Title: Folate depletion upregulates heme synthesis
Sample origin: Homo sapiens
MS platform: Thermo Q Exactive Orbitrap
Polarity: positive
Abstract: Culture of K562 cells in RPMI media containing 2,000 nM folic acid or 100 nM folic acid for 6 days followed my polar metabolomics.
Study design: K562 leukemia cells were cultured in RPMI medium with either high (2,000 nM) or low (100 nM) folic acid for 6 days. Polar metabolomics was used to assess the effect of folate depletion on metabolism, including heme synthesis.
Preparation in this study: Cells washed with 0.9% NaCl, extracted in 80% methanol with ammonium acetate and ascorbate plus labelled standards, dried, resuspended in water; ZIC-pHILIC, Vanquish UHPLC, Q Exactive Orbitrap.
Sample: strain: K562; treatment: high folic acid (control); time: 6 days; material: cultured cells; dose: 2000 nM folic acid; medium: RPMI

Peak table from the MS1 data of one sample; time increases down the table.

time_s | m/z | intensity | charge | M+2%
418 | 356.218 | 2.0e5 | - | -
418 | 118.082 | 1.8e5 | - | -
418 | 174.059 | 1.8e5 | - | -
418 | 190.083 | 1.7e5 | - | -
418 | 276.119 | 1.6e5 | - | -
418 | 184.074 | 1.5e5 | - | -
418 | 251.066 | 1.4e5 | - | -
418 | 359.061 | 1.2e5 | - | -
418 | 411.286 | 1.2e5 | - | -
418 | 205.065 | 1.1e5 | - | -
418 | 196.072 | 1.0e5 | - | -
418 | 376.124 | 9.9e4 | - | -
420 | 77.091 | 7.0e5 | - | -
420 | 192.087 | 3.1e5 | - | -
420 | 236.059 | 1.5e5 | - | -
420 | 288.203 | 1.3e5 | - | -
420 | 89.107 | 1.3e5 | - | -
420 | 187.127 | 1.0e5 | - | -
423 | 384.057 | 8.9e5 | 1 | -
423 | 118.050 | 7.1e5 | - | -
423 | 136.061 | 5.7e5 | - | -
423 | 134.061 | 5.2e5 | - | -
423 | 217.119 | 4.5e5 | - | -
423 | 156.077 | 3.9e5 | - | -
423 | 272.088 | 3.7e5 | - | -
423 | 315.130 | 3.2e5 | - | -
423 | 144.982 | 3.1e5 | - | -
423 | 158.045 | 2.9e5 | - | -
423 | 406.039 | 1.5e5 | - | -
423 | 133.058 | 1.4e5 | - | -
423 | 240.034 | 1.4e5 | - | -
423 | 331.077 | 1.1e5 | - | -
423 | 429.114 | 1.1e5 | - | -
423 | 274.091 | 1.0e5 | - | -
423 | 81.045 | 9.9e4 | - | -
425 | 175.072 | 4.4e5 | - | -
425 | 234.097 | 1.6e5 | - | -
425 | 338.342 | 1.4e5 | - | -
425 | 221.056 | 1.3e5 | - | -
425 | 124.040 | 1.3e5 | - | -
